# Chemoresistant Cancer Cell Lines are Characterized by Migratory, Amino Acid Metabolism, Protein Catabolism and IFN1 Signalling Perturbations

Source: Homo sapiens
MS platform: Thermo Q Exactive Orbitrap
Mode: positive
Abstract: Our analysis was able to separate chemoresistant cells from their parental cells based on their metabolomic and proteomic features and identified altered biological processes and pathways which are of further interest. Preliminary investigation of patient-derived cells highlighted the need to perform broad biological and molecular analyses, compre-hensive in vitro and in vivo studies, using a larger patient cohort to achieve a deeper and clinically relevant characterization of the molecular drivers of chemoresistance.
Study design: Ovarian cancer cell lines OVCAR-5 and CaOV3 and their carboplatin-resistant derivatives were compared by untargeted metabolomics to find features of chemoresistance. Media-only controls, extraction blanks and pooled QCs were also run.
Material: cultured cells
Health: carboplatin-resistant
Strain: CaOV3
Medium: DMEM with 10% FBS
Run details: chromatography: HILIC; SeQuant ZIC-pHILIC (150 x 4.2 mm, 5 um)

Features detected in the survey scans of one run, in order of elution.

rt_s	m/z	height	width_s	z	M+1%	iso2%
1148	413.7779	2.6e6	101	-	-	-
1152	411.7802	1.5e6	94	-	-	-
1152	283.8183	8.6e5	97	-	-	-
1153	144.9941	1.5e6	155	-	-	-
1156	351.7519	1.0e6	73	-	-	-
1161	455.3497	1.9e6	209	-	-	-
1162	599.4018	1.3e6	182	-	-	-
1162	681.5166	1.2e6	140	1	21	-
1162	617.8232	9.9e5	10	-	-	-
1162	612.7681	9.4e5	6	-	-	-
1163	453.8455	1.6e6	103	-	-	-
1163	276.7279	1.5e6	140	2	36	-
1163	145.9794	1.5e6	163	-	-	-
1163	260.1970	1.3e6	18	1	22	-
1165	659.9020	2.3e6	14	-	-	-
1165	918.3109	9.6e5	8	-	-	-
1166	94.9298	3.0e6	4	-	-	-
1166	659.9788	1.5e6	17	-	-	-
1166	659.5931	1.5e6	7	-	-	-
1166	714.9767	1.2e6	12	-	-	-
1166	714.8087	3.0e6	6	-	-	-
1167	777.1076	9.3e5	15	-	-	-
1168	715.0594	1.1e6	6	-	-	-
1168	779.4257	9.0e5	6	-	-	-
1169	341.7640	1.6e6	137	-	-	-
1169	144.9920	1.2e6	143	-	-	-
1170	144.9593	8.6e5	13	-	-	-
1172	145.0017	1.0e6	9	-	-	-
1176	714.5591	2.1e6	17	-	-	-
1177	374.2366	2.3e6	195	-	-	-
1177	714.7258	2.1e6	14	-	-	-
1177	351.2503	2.0e6	68	-	-	-
1177	696.5375	1.5e6	181	-	-	-
1177	842.0356	1.2e6	7	-	-	-
1177	659.6715	1.2e6	18	-	-	-
1177	612.6234	8.8e5	18	-	-	-
1177	706.2258	8.7e5	11	-	-	-
1178	714.6426	2.3e6	18	-	-	-
1178	659.8260	1.8e6	10	-	-	-
1178	659.7471	1.5e6	7	-	-	-
1178	714.8935	1.4e6	11	-	-	-
1178	349.2648	1.1e6	74	-	-	-
1178	779.5190	9.4e5	42	-	-	-
1179	715.0576	1.2e6	6	-	-	-
1179	841.8665	1.0e6	22	-	-	-
1179	841.7834	1.0e6	12	-	-	-
1179	857.3678	8.6e5	6	-	-	-
1180	598.0686	4.9e6	11	1	19	-
1180	618.9963	9.7e5	11	-	-	-
1180	841.9508	9.2e5	12	-	-	-
1181	266.1152	8.7e5	210	-	-	-
1182	714.4765	1.3e6	18	-	-	-
1182	779.6085	9.5e5	22	-	-	-
1185	841.6999	9.4e5	20	-	-	-
1185	175.1193	8.7e5	37	-	-	-
1190	122.0713	9.8e5	306	-	-	-
1190	194.1177	1.4e6	239	-	-	-
1191	331.2540	8.8e5	63	-	-	-
1192	842.0328	1.2e6	9	-	-	-
1192	617.8232	9.4e5	7	-	-	-
1193	144.9276	1.4e6	35	-	-	-
1194	106.0865	1.1e6	99	-	-	-
1198	709.7916	2.1e6	43	-	-	-
1198	712.0784	1.3e6	5	-	-	-
1202	308.2181	1.9e6	55	-	-	-
1203	621.5696	1.1e6	14	-	-	-
1204	128.9536	1.1e6	11	-	-	-
1206	621.1935	1.3e6	22	-	-	-
1207	234.0771	5.6e6	8	1	9	-
1208	309.1657	3.3e6	6	1	18	-
1208	123.0555	2.5e6	589	-	-	-
1208	330.0732	1.2e6	4	-	-	-
1208	346.0465	9.3e5	5	-	-	-
1208	777.2625	9.1e5	11	-	-	-
1209	214.0909	4.0e6	30	-	-	-
1209	555.1471	3.2e6	12	-	-	-
1209	621.3181	2.1e6	6	-	-	-
1209	369.2495	1.9e6	14	1	23	-
1209	710.0777	1.8e6	33	-	-	-
1209	243.1580	1.7e6	13	2	26	-
1209	185.1287	1.1e6	16	-	-	-
1210	120.0657	1.4e6	38	-	-	-
1210	571.1206	1.2e6	12	-	-	-
1210	553.2070	1.2e6	6	2	45	-
1210	357.2498	9.6e5	11	-	-	-
1211	212.0560	2.1e6	7	-	-	-
1211	475.3258	1.7e6	46	1	29	-
1211	618.0736	1.4e6	12	-	-	-
1211	618.1992	1.2e6	7	-	-	-
1211	710.3645	1.1e6	6	-	-	-
1211	828.2564	1.0e6	8	-	-	-
1211	777.1870	9.9e5	7	-	-	-
1211	777.3371	9.1e5	8	-	-	-
1211	712.1469	8.5e5	11	-	-	-
1212	286.0554	2.2e6	7	1	13	-
1212	130.0497	2.2e6	12	-	-	-
1212	710.2213	2.2e6	8	-	-	-
1212	709.9345	2.0e6	22	-	-	-
1212	629.1613	1.7e6	6	-	-	-
1212	453.1725	1.1e6	7	-	-	-
1212	617.8232	9.8e5	21	-	-	-
1213	986.1973	3.1e6	6	1	36	18
1213	276.0713	2.4e6	8	1	15	-
1213	258.0610	1.9e6	7	-	-	-
1213	401.0502	1.1e6	11	-	-	-
1213	1002.1683	1.0e6	7	-	-	-
1214	194.0448	2.8e6	8	1	15	-
1214	617.9478	2.2e6	7	-	-	-
1214	621.5696	1.5e6	10	-	-	-
1214	104.0708	9.5e5	47	-	-	-
1214	709.6494	8.5e5	8	-	-	-
1215	309.0945	2.0e6	13	-	-	-
1215	706.0821	1.1e6	14	-	-	-
1218	330.0733	1.0e6	6	-	-	-
1218	366.0406	9.4e5	17	-	-	-
1219	234.0771	5.1e6	14	1	9	-
1220	250.0511	4.3e6	11	1	9	12
1220	621.6942	1.1e6	18	-	-	-
1221	224.1282	2.2e6	338	-	-	-
1222	213.6393	9.9e5	10	-	-	-
1223	308.2180	1.9e6	79	-	-	-
1225	146.1653	1.6e6	94	-	-	-
1226	144.9942	9.8e5	70	-	-	-
1228	621.4437	1.6e6	25	-	-	-
1228	128.9536	1.4e6	45	-	-	-
1228	828.0878	8.9e5	10	-	-	-
1231	139.0181	1.7e6	155	-	-	-
1231	104.1072	1.5e6	72	-	-	-
1233	298.1873	1.3e6	18	1	22	-
1234	97.9915	1.7e6	69	-	-	-
1245	617.9476	8.7e5	12	-	-	-
1252	147.1128	1.1e6	14	-	-	-
1257	106.0865	9.3e5	72	-	-	-
1262	191.1391	1.1e6	13	-	-	-
1263	252.1631	3.4e6	11	-	-	-
1268	123.5945	1.2e6	10	-	-	-
1268	252.6647	9.1e5	12	2	23	-
1269	115.0868	4.8e6	14	-	-	-
1269	155.0792	1.0e6	10	-	-	-
1276	97.9915	1.5e6	20	-	-	-
1281	343.6461	4.4e6	66	-	-	-
1285	144.1021	1.1e6	13	-	-	-
1287	251.1601	2.1e6	16	-	-	-
1289	141.1137	1.4e6	100	-	-	-
1295	162.9846	1.3e6	93	-	-	-
1297	448.6889	1.3e6	56	2	37	-
1300	685.2813	1.6e6	63	-	-	-
1303	189.1348	3.3e6	17	1	10	-
1304	147.0904	9.6e5	5	-	-	-
1305	191.0771	9.2e5	28	-	-	-
1305	621.0684	8.6e5	6	2	71	-
1306	147.1327	1.3e6	10	-	-	-
1306	710.2199	1.1e6	10	-	-	-
1306	147.0971	1.1e6	17	-	-	-
1306	147.1580	9.8e5	12	-	-	-
1308	147.1623	8.5e5	15	-	-	-
1309	147.1033	2.4e6	14	-	-	-
1309	147.1252	2.4e6	16	-	-	-
1309	621.4427	1.1e6	12	-	-	-
1309	226.0864	1.0e6	21	-	-	-
1310	710.0772	1.6e6	7	-	-	-
1310	315.2007	1.6e6	16	1	15	-
1311	129.1024	4.4e6	14	-	-	-
1311	148.1101	2.7e6	17	-	-	-
1312	358.2006	5.2e6	23	-	-	-
1312	155.1272	2.8e6	16	-	-	-
1314	147.1361	1.4e6	9	-	-	-
1316	147.1325	1.2e6	5	-	-	-
1316	617.9486	8.9e5	6	-	-	-
1378	175.0939	1.7e6	9	-	-	-
1381	175.1350	2.7e6	23	-	-	-
1381	197.1011	1.7e6	23	-	-	-
1381	621.3179	9.0e5	8	-	-	-
1382	175.0898	2.0e6	7	-	-	-
1383	349.2307	1.7e6	15	1	17	-
1383	710.0776	1.0e6	16	-	-	-
1384	386.2068	3.9e6	24	1	18	-
1384	158.0926	2.2e6	24	1	10	-
1384	116.0708	1.6e6	27	-	-	-
1384	130.0976	1.4e6	26	-	-	-
1386	176.1159	4.0e6	25	-	-	-
1386	175.1795	8.6e5	20	-	-	-
1387	219.1089	4.9e6	22	-	-	-
1388	175.0931	2.8e6	4	-	-	-
1388	175.1489	1.7e6	21	-	-	-
1388	175.1397	1.6e6	9	-	-	-
1389	710.2200	8.7e5	10	-	-	-
1395	175.1441	1.7e6	4	-	-	-
1396	709.9344	9.2e5	34	-	-	-
1413	189.1348	4.9e6	23	-	-	-
1413	97.9916	1.3e6	27	-	-	-
1441	97.9916	1.2e6	7	-	-	-
1453	97.9916	1.6e6	46	-	-	-
1486	212.0873	2.0e6	42	-	-	-
1503	97.9916	1.3e6	22	-	-	-
1537	125.9538	8.8e5	224	-	-	-
1538	121.9582	2.4e6	221	-	-	-
1538	212.0875	2.4e6	9	-	-	-
1538	185.1538	2.3e6	176	-	-	-
1538	178.0864	1.5e6	433	-	-	-
1538	167.1432	1.1e6	188	1	21	-
1553	123.9550	1.3e6	237	-	-	-
1560	220.1908	2.5e6	187	-	-	-
1560	212.0874	1.7e6	37	-	-	-
1560	97.9916	1.6e6	61	-	-	-
1564	203.1643	1.4e6	196	-	-	-
1581	97.9916	1.3e6	30	-	-	-
1612	234.0772	1.7e6	229	-	-	-
1621	210.8991	2.9e6	8	-	-	-
1621	189.8812	1.9e6	7	-	-	-
1621	209.9150	1.6e6	8	-	-	-
1621	123.9645	1.6e6	557	-	-	-
1621	300.8460	1.2e6	7	-	-	-
1621	328.8421	1.0e6	9	-	-	-
1621	312.2171	9.9e5	8	-	-	-
1621	269.9763	9.4e5	5	-	-	-
1621	161.0963	9.0e5	11	1	14	-
1621	298.8476	8.9e5	7	-	-	-
1622	121.9664	3.5e6	278	-	-	-
1622	411.7801	3.1e6	29	-	-	-
1622	212.8971	2.7e6	9	1	6	20
1622	171.1130	2.3e6	222	-	-	-
1622	187.8830	1.9e6	8	-	-	-
1622	504.7096	1.8e6	27	-	-	-
1622	194.8860	1.6e6	10	-	-	-
1622	211.9133	1.5e6	8	-	-	-
1622	156.0770	1.1e6	7	-	-	-
1622	283.8180	9.5e5	16	-	-	-
1622	325.8488	8.9e5	11	-	-	-
1623	221.8975	2.6e6	8	-	-	-
1623	310.8300	1.5e6	8	-	-	-
1623	257.2110	9.6e5	6	-	-	-
1624	219.8992	3.0e6	8	-	-	-
1624	349.2647	2.9e6	13	2	47	-
1624	192.8877	1.8e6	11	-	-	-
1624	194.1177	1.4e6	14	-	-	-
1624	308.8320	1.0e6	7	-	-	-
1625	313.9834	3.6e6	6	-	-	-
1625	176.9616	1.6e6	7	-	-	-
1625	391.9602	1.1e6	6	1	25	-
1625	346.9822	8.9e5	6	-	-	-
1628	369.0050	1.2e6	14	-	-	-
1629	158.1541	2.7e6	25	-	-	-
1630	279.1591	4.4e6	19	1	21	-
1630	149.0234	1.7e6	20	-	-	-
1631	329.0054	1.7e6	22	-	-	-
1631	277.2298	9.9e5	7	-	-	-
1631	519.1794	9.4e5	10	-	-	-
1632	119.0397	1.1e6	28	-	-	-
1632	353.2072	9.1e5	26	-	-	-
1632	223.0965	9.1e5	31	-	-	-
1633	316.2846	2.0e6	24	1	22	-
1634	340.2169	1.9e6	46	-	-	-
1634	163.0755	1.8e6	25	-	-	-
1634	340.2250	1.4e6	7	-	-	-
1635	497.3382	1.4e6	22	-	-	-
1635	500.7132	1.1e6	28	-	-	-
1636	593.6425	1.2e6	8	-	-	-
1636	227.1388	9.3e5	8	-	-	-
1636	502.7115	2.3e6	26	-	-	-
1636	331.2542	1.4e6	25	2	64	-
1636	591.6443	9.5e5	28	-	-	-
1637	417.7748	1.3e6	30	-	-	-
1637	114.0915	1.2e6	48	-	-	-
1638	272.2333	3.9e6	41	-	-	-
1638	453.4496	1.8e6	13	-	-	-
1638	227.2137	1.3e6	7	-	-	-
1638	227.1451	1.1e6	8	-	-	-
1638	138.0915	9.8e5	15	-	-	-
1638	454.8476	9.3e5	11	-	-	-
1639	278.2119	1.9e6	23	-	-	-
1639	196.1698	9.5e5	26	-	-	-
1640	239.1280	2.9e6	28	-	-	-
1640	266.2327	8.9e5	14	-	-	-
1641	360.1808	1.2e6	23	-	-	-
1641	331.2022	1.1e6	35	-	-	-
1642	498.4018	5.3e6	36	1	32	-
1642	393.3114	2.4e6	17	-	-	-
1642	260.2220	1.8e6	26	-	-	-
1642	327.0081	1.7e6	20	-	-	-
1642	679.6311	1.3e6	7	-	-	-
1643	400.2443	4.0e6	42	-	-	-
1643	232.1907	3.1e6	25	-	-	-
1643	461.8575	1.8e6	16	-	-	-
1643	215.1756	1.5e6	13	-	-	-
1644	383.2175	3.4e6	40	-	-	-
1644	227.6770	1.7e6	18	-	-	-
1644	100.1125	1.6e6	40	-	-	-
1644	294.2065	1.0e6	31	-	-	-
1644	192.1386	1.0e6	31	-	-	-
1645	682.5201	4.4e6	37	-	-	-
1645	453.2777	3.5e6	36	-	-	-
1645	227.1522	1.8e6	36	-	-	-
1646	209.1649	2.5e6	34	-	-	-
1646	143.0397	1.8e6	36	-	-	-
1646	361.2442	1.1e6	12	-	-	-
1646	304.2483	9.8e5	22	-	-	-
1646	401.2470	9.6e5	25	-	-	-
1646	365.2069	9.6e5	23	-	-	-
1647	453.2390	1.9e6	7	-	-	-
1647	249.2060	1.3e6	26	-	-	-
1647	384.2214	1.2e6	35	-	-	-
1647	227.1383	1.2e6	7	-	-	-
1648	229.1818	3.0e6	38	-	-	-
1648	113.3347	1.9e6	36	-	-	-
1648	222.1854	1.7e6	24	-	-	-
1649	227.1943	1.0e6	11	-	-	-
1650	699.5453	1.2e6	24	-	-	-
1651	227.1991	2.1e6	41	-	-	-
1651	222.1489	1.3e6	29	-	-	-
1653	724.5694	3.5e6	30	-	-	-
1653	454.8484	1.4e6	14	-	-	-
1653	470.4394	1.3e6	28	-	-	-
1655	462.8517	1.5e6	29	-	-	-
1655	905.6799	1.0e6	18	-	-	-
1655	453.5933	9.8e5	17	-	-	-
1658	462.3510	2.7e6	31	-	-	-
1658	122.0965	1.1e6	10	-	-	-
1658	343.3060	9.0e5	16	-	-	-
1659	348.2571	1.0e6	23	-	-	-
1659	464.8366	1.0e6	16	-	-	-
1660	341.7641	4.7e6	44	-	-	-
1662	725.5718	1.5e6	19	-	-	-
1662	113.0711	1.5e6	21	-	-	-
1662	464.3350	1.4e6	22	-	-	-
1663	476.3291	1.9e6	30	-	-	-
1664	340.1921	1.2e6	20	-	-	-
1664	227.1388	1.1e6	15	-	-	-
1665	331.2540	1.7e6	13	-	-	-
1667	453.4104	2.1e6	6	-	-	-
1669	276.7278	2.5e6	22	-	-	-
1675	593.6427	9.0e5	16	-	-	-
1676	373.2333	2.5e6	29	-	-	-
1676	95.0605	9.2e5	32	-	-	-
1679	106.0864	8.6e5	39	-	-	-
1681	502.7116	2.5e6	36	1	11	-
1681	506.7080	1.1e6	30	-	-	-
1681	372.7512	9.7e5	51	-	-	-
1685	112.0871	2.9e6	48	-	-	-
1687	504.7094	2.5e6	29	-	-	-
1687	500.7135	1.3e6	19	-	-	-
1692	145.0020	3.0e6	7	-	-	-
1692	146.9641	1.0e6	7	-	-	-
1698	144.9617	4.8e6	12	-	-	-
1698	145.0044	4.1e6	5	-	-	-
1698	146.9609	2.1e6	10	-	-	-
1698	147.0026	1.9e6	5	-	-	-
1700	156.0767	9.9e5	32	-	-	-
1701	217.0335	1.3e6	45	-	-	-
1702	146.9575	1.7e6	5	-	-	-
1703	303.9681	1.1e6	29	-	-	-
1704	145.0013	4.7e6	5	-	-	-
1704	215.0355	2.9e6	43	-	-	-
1704	146.9998	2.2e6	5	-	-	-
1705	146.9630	1.6e6	5	-	-	-
1706	147.0035	1.7e6	5	-	-	-
1709	235.9378	1.0e6	11	-	-	-
1709	424.7423	9.3e5	18	-	-	-
1710	701.4935	2.0e6	31	-	-	-
1711	291.0955	1.2e6	40	-	-	-
1711	144.9581	3.4e6	5	-	-	-
1713	498.4019	1.0e6	27	-	-	-
1717	144.9600	5.2e6	14	-	-	-
1717	145.0065	2.5e6	10	-	-	-
1717	146.9573	2.3e6	19	-	-	-
1717	233.9337	9.9e5	7	-	-	-
1717	145.8706	8.9e5	12	-	-	-
1718	145.0112	9.8e5	9	-	-	-
1718	144.1061	9.3e5	8	-	-	-
1721	233.9392	1.2e6	27	-	-	-
1721	228.9110	9.9e5	24	-	-	-
1722	210.8989	2.0e6	60	-	-	-
1722	145.0468	9.4e5	21	-	-	-
1723	244.8786	4.4e6	130	-	-	-
1723	146.9643	2.6e6	19	-	-	-
1723	144.9544	1.5e6	10	-	-	-
1724	313.8472	1.3e6	48	-	-	-
1725	147.0003	4.1e6	19	-	-	-
1726	147.0287	2.1e6	53	-	-	-
1726	212.8972	1.7e6	84	-	-	-
1726	421.0550	1.5e6	74	-	-	-
1727	224.9145	4.1e6	38	-	-	-
1727	424.7420	9.1e5	29	-	-	-
1728	356.2797	8.9e5	23	-	-	-
1729	289.0969	2.7e6	59	-	-	-
1729	419.0566	1.9e6	43	-	-	-
1729	133.9597	1.2e6	71	-	-	-
1729	322.8276	1.0e6	16	-	-	-
1733	131.9616	2.4e6	81	-	-	-
1734	333.8112	2.4e6	94	-	-	-
1734	130.9662	1.1e6	17	-	-	-
1734	317.8439	9.9e5	9	-	-	-
1735	315.8453	2.0e6	21	-	-	-
1736	475.3258	5.2e6	69	1	27	-
1736	332.1219	3.6e6	61	1	17	-
1737	146.9321	1.7e6	26	-	-	-
1737	268.9045	1.1e6	47	-	-	-
1737	515.2659	1.1e6	69	-	-	-
1737	270.9025	1.0e6	31	-	-	-
1739	145.0271	4.1e6	63	-	-	-
